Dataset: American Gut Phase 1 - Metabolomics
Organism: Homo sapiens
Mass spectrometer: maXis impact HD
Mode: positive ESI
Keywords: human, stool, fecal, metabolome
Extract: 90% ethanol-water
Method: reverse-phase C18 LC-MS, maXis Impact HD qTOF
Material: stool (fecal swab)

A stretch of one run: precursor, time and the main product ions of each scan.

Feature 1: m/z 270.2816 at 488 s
85.1029/75
97.1038/98
111.1166/68
172.0442/55
231.1543/88
242.1302/53
252.2661/98
270.2779/999

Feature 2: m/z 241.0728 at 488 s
113.0560/685
113.1305/509
159.0229/431
203.1062/431
223.0622/999
225.0434/411

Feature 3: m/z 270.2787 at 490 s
84.0811/65
85.1010/61
113.8809/70
230.1368/56
254.2619/49
270.2752/999

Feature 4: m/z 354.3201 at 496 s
75.0275/59
77.0062/74
85.0996/121
95.0143/109
95.0836/81
117.0708/136
203.1690/65
248.2089/71
268.2567/78
295.2826/74
311.1606/71
312.3253/62
313.2905/267
315.2979/81
329.2866/74
331.2523/71
331.3023/999
332.3044/161
332.9923/81
333.3030/140
349.3245/121
354.3159/261

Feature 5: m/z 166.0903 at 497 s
84.0451/53
123.1004/57
124.0853/999
124.9436/55
137.0705/72

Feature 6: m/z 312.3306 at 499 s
82.0707/999
85.0995/851
107.0824/703
215.1718/815
218.8672/703
255.1092/815
270.3164/592

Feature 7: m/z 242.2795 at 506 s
85.0985/718
105.0702/999
137.0502/780
158.0495/624
213.8878/718

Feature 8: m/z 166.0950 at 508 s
84.0420/94
85.0369/44
124.0866/890
125.0811/105
150.0703/75
166.0975/999

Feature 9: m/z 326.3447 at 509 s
103.0642/98
112.1143/106
223.0562/68
267.2586/56
268.2742/106
270.1641/59
284.2938/999
284.8045/50
285.2935/260
286.2900/68
324.3232/100
326.3415/943

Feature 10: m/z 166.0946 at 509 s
82.0254/33
83.0578/33
107.0593/52
121.0841/33
122.0681/47
124.0861/681
125.0759/61
148.0899/41
149.0923/47
150.0630/33
166.0971/999

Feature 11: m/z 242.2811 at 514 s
85.1029/78
181.0857/90
242.2845/999

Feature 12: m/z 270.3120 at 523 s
85.0982/83
230.1415/78
243.0889/45
268.2620/58
270.3123/999

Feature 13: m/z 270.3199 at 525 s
92.0492/704
147.0900/477
199.0082/999
207.1781/931
230.1041/818

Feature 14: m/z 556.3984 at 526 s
87.0476/202
90.9759/159
93.8614/139
108.0789/103
117.0911/999
124.0851/219
175.1399/110
186.1272/345
215.1471/176
221.1620/156
233.1760/186
240.8781/106
244.1609/110
273.1883/179
290.8249/103
291.2149/96
307.1006/123
385.7449/139
418.8013/113
465.2322/103
472.6866/93
554.3716/120

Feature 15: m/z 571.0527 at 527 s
81.0305/117
87.0432/170
89.0544/128
101.0972/133
117.0700/154
125.0860/106
164.0538/175
165.0931/117
175.1340/133
186.1227/117
202.0621/106
209.1444/160
211.0438/165
219.1571/160
221.0006/106
233.1757/133
273.1258/106
302.2016/181
351.7267/138
451.1762/112
569.3765/175
571.0587/999

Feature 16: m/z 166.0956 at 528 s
81.0402/18
83.0620/34
84.0454/13
85.0472/14
107.0601/18
123.0915/28
124.0866/640
125.0832/78
148.0837/28
166.0970/999

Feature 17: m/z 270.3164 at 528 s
85.1029/138
95.0869/118
108.0400/62
109.1000/89
147.0753/66
205.1216/95
215.1002/125
225.1199/85
231.0036/99
232.1199/53
244.1588/79
253.2065/105
270.3190/999

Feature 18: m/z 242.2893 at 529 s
83.0874/930
85.0957/620
197.0920/758
221.8934/930
240.2192/999

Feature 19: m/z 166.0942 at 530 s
84.0453/72
107.0610/35
119.9477/31
122.0688/27
124.0481/27
124.0852/759
125.0700/114
149.0932/51
150.1114/42
166.0971/999

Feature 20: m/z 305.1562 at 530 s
86.9123/118
109.0680/88
124.0865/67
135.0881/127
146.0820/109
149.0952/109
188.0759/54
200.1019/100
207.1201/67
212.2316/61
248.1033/103
264.2692/54
286.1426/48
303.1130/173
305.1540/999

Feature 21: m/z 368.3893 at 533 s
109.0742/61
117.0860/83
162.9056/50
183.1873/97
200.1989/105
214.2540/58
228.9812/80
241.1040/44
256.2598/77
284.1161/61
284.8084/77
325.2209/55
349.3463/91
368.3912/999

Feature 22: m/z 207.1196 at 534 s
83.0620/80
104.0437/53
124.0821/221
133.0795/80
136.0863/77
147.0817/56
148.0876/395
150.0687/192
151.0797/62
165.1105/663
166.1048/88
207.1221/999

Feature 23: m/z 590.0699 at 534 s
81.0312/77
97.0657/92
115.0765/94
157.1230/115
167.0721/97
173.0750/100
175.1317/195
186.1238/186
215.1394/80
249.1721/86
267.1792/100
291.2296/129
292.9406/86
301.7250/137
305.8674/92
310.3169/192
314.2379/83
331.2231/129
583.0597/103
587.4209/180
587.5558/115
590.0700/999

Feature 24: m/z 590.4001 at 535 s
96.0925/68
101.0936/56
116.0758/56
117.0904/95
119.0772/56
129.0476/54
164.9722/59
177.1269/68
191.1313/68
191.1862/66
215.1500/122
225.0406/75
227.9700/72
247.8287/59
266.7594/56
293.2188/59
310.3151/212
311.3106/77
384.7417/72
429.2784/111
574.1208/118
590.3943/999

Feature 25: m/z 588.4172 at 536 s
99.0784/593
117.0898/999
124.0822/406
133.0316/421
151.1204/359
175.1380/890
186.1229/531
205.0708/390
229.1966/500
233.1729/453
310.3055/702
344.0098/531
357.2196/375
415.2741/390
433.2706/500
464.4126/359
495.8369/546
545.3613/437
558.0112/999
564.3868/421
586.0519/578
586.4692/702

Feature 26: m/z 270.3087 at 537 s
85.0993/526
87.1053/605
95.0833/421
124.0900/526
146.0702/684
230.1340/868
232.9724/999
268.2975/868

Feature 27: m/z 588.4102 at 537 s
81.0319/386
117.0910/999
118.0935/386
146.1106/386
165.0929/272
175.1273/272
184.8916/295
186.1265/329
215.1390/272
264.8511/318
273.1615/363
283.2395/295
291.2225/625
309.2173/443
344.9129/579
370.7885/284
429.7816/318
497.3339/352
512.4166/375
531.4327/318
559.0184/329
568.9482/613

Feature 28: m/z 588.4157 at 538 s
81.0289/461
117.0904/830
182.8933/369
184.8846/415
190.8978/384
231.2095/384
244.1667/461
247.8228/476
273.1862/476
298.9613/430
302.2079/446
322.8253/430
363.0216/538
372.2402/584
389.2372/569
475.9989/446
531.2750/415
546.9501/415
558.0110/999
585.4457/768
586.0159/645
586.4647/599

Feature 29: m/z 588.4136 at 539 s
101.0918/260
117.0915/999
150.0728/235
157.0942/235
160.0587/344
175.1288/445
186.1236/453
215.1409/269
251.1115/252
306.2007/294
360.2515/554
373.2246/537
390.2611/243
408.7642/336
475.9939/277
476.1825/311
525.8596/302
531.2557/453
583.7469/411
583.8876/243
586.0399/462
586.4708/302

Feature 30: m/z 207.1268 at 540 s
124.0852/149
124.1160/39
125.0699/42
145.0175/35
148.0882/210
149.0743/55
150.0672/122
165.1092/291
166.0971/85
167.1045/42
167.1178/37
168.0754/39
207.1247/999

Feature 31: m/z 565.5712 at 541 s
98.9814/77
115.0762/283
117.0782/75
137.1051/193
175.1331/324
211.1630/72
233.1700/98
281.2989/124
282.2784/999
283.2805/232
299.3059/85
300.3264/72
309.3293/113
310.3103/734
326.2029/77
327.3301/82
405.2838/82
562.3976/75
562.4910/113
562.8958/85
563.3742/242
565.5688/832

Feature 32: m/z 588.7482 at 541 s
81.0333/479
139.0720/370
143.9805/280
152.0502/320
154.0807/350
157.1024/290
166.0688/360
175.1288/490
186.1237/999
204.1534/270
246.1024/260
250.1429/260
273.1634/479
305.8676/280
310.0623/310
355.0848/420
400.7796/350
408.1014/330
561.7520/340
582.0628/280
586.0384/270
586.2127/350

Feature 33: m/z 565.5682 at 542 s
99.0823/55
104.0572/58
108.0817/45
117.0898/150
146.1116/79
193.1925/51
214.2704/35
281.2963/100
282.2767/999
283.2840/175
299.2772/56
299.3076/77
300.2918/35
309.3289/114
310.3079/700
311.3132/169
327.3008/39
327.3372/149
350.1463/40
562.4883/42
563.3806/128
565.5703/799

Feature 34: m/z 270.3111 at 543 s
85.1020/628
137.0915/628
149.0697/542
186.1276/514
187.0416/599
230.1373/771
231.1256/599
240.2038/599
242.9644/999
268.2622/599

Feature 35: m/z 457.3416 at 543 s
123.9412/64
137.0121/97
153.0843/61
180.1405/61
188.0381/76
189.0423/61
242.8573/107
302.7975/79
350.1783/52
369.1856/73
391.3016/67
437.4595/52
440.3870/70
443.1897/67
455.3904/70
457.3368/999

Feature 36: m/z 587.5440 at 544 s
77.0583/63
99.0735/65
113.1398/85
117.0904/63
133.0831/57
146.1096/55
151.0953/54
155.0916/61
175.1367/103
176.1373/95
186.1267/55
200.2104/71
207.1233/113
215.1506/57
233.1796/131
280.1907/63
531.2563/107
532.2468/63
558.0336/87
584.8179/59
586.0425/184
587.5505/999

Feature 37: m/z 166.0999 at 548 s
84.0436/107
107.0550/26
108.0545/15
108.9028/15
123.0759/20
124.0853/596
125.0703/84
125.0863/62
137.1091/20
148.0868/54
149.0811/25
150.0644/77
166.0962/999

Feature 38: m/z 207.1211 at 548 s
82.0228/49
123.0468/69
124.0860/59
148.0854/418
164.1095/39
165.0810/54
165.1120/999
166.0962/128
167.0807/64
167.0984/49
207.1228/804

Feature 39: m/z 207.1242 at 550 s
83.0576/66
124.0871/427
125.0608/82
125.1030/60
136.0842/82
148.0853/250
149.0709/66
163.0866/158
165.1127/797
166.0937/272
173.0938/63
189.1020/54
192.1038/70
207.1217/999

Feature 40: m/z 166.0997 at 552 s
83.0617/83
84.0435/17
107.0625/23
123.0343/25
124.0869/764
125.0692/57
125.0860/32
148.0855/34
149.0863/20
150.0725/26
166.0962/999

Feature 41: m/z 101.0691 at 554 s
83.0678/33
101.0702/999

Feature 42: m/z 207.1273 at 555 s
82.0667/94
111.1209/170
124.0859/757
125.0884/242
126.0692/89
135.1048/68
139.0836/77
148.0826/400
149.0678/77
149.0938/179
150.0641/89
152.0941/123
164.0864/94
165.1145/999
166.1140/302
167.1247/153
190.0881/132

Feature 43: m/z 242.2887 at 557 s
175.1597/851
198.0828/666
200.0635/814
201.0751/703
227.1068/999

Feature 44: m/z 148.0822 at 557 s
87.0174/68
108.0448/68
123.9630/230
133.9583/92
148.0859/999

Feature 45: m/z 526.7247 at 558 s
113.1300/72
181.0429/75
186.2086/150
189.0966/95
190.9012/999
198.1194/78
206.9164/102
208.9073/174
358.1208/72
369.2359/78
404.2974/126
404.8064/116
405.2429/143
406.0564/75
411.0106/106
440.8458/72
442.9948/119
467.3641/95
511.3791/72
523.6017/225
524.3272/194
524.4802/150

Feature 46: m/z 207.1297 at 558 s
83.0577/41
124.0855/183
125.0684/71
138.1079/59
148.0873/217
149.0609/53
150.0489/66
150.0653/51
160.0876/54
163.1118/54
164.0806/53
164.1172/32
165.1125/999
166.0961/88
167.0983/39
168.0726/75
179.0555/36
190.1036/90

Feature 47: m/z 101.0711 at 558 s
100.0753/229
101.0704/999

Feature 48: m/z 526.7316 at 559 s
118.0819/79
151.0306/48
164.9225/63
169.0302/53
190.9040/999
191.9062/79
192.8977/129
208.9172/223
217.0817/48
280.9547/48
320.1454/74
327.2030/53
360.8107/68
378.1476/53
390.1320/58
405.2306/129
432.8627/51
469.2376/51
508.4692/79
524.3355/84
524.8318/109
524.9728/74

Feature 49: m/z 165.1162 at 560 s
83.0591/153
84.0426/82
124.0865/999
125.0718/102
125.8698/22
126.0741/26
146.0717/21
148.0914/70
149.0578/32
149.1059/25
150.1173/44
165.1125/622

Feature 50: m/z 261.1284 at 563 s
80.9463/57
90.9770/72
176.0657/106
201.0703/74
214.0828/45
218.1020/42
225.8591/87
232.8290/60
238.8725/47
261.1311/999

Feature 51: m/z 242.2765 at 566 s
85.1014/999
185.0934/682
198.1887/439
199.2153/512

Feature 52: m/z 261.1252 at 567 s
90.9779/52
137.0241/59
146.0641/54
150.0655/57
159.0529/33
175.0582/36
188.0642/33
261.1289/999

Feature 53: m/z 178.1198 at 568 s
91.0560/79
119.0489/153
120.0470/54
125.0675/84
136.0836/86
160.0715/44
161.0726/57
178.1212/999

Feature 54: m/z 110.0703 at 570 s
83.0582/86
92.0537/48
110.0698/999

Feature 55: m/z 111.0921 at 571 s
98.0064/82
111.0903/999

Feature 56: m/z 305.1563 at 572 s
80.9472/55
91.0530/52
104.0101/82
113.0547/55
117.9722/76
136.9819/84
165.0402/55
168.0334/157
184.8994/70
190.0186/47
212.2344/134
253.1029/82
257.0999/50
259.1165/99
261.1508/61
303.1428/76
303.3066/47
305.1535/999

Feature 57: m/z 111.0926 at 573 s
84.0647/56
88.0041/62
98.0043/136
111.0899/999

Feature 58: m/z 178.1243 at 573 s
91.0574/62
119.0493/153
126.0381/88
146.0811/72
162.0838/60
178.1226/999

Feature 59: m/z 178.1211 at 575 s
81.0326/22
91.0567/28
119.0491/93
136.0877/66
137.0670/47
137.0820/44
149.1075/21
178.1228/999

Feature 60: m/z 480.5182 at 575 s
142.9446/109
158.1554/89
189.1906/47
200.9599/59
229.0515/83
256.2595/157
281.9236/53
297.1288/59
300.9807/65
322.0818/86
342.7566/56
361.1657/83
389.2544/59
412.9820/68
418.6897/47
443.0608/86
465.5171/56
478.3820/50
478.4443/68
480.5157/999

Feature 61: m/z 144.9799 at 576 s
85.0380/35
103.9523/23
104.0456/199
116.9706/41
121.9646/999
122.9685/38
129.0380/56
131.9631/101
132.9634/29
144.9806/313

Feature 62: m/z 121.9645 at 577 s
81.0418/161
121.9659/999

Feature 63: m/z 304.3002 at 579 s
91.0534/130
113.0586/90
155.9621/63
157.0867/94
162.8919/75
178.1020/142
190.0230/216
194.9368/102
210.0884/118
212.2374/330
213.2422/185
214.0973/90
248.1756/75
261.1471/102
285.2722/63
287.1259/122
288.1463/63
302.3018/90
304.3019/999
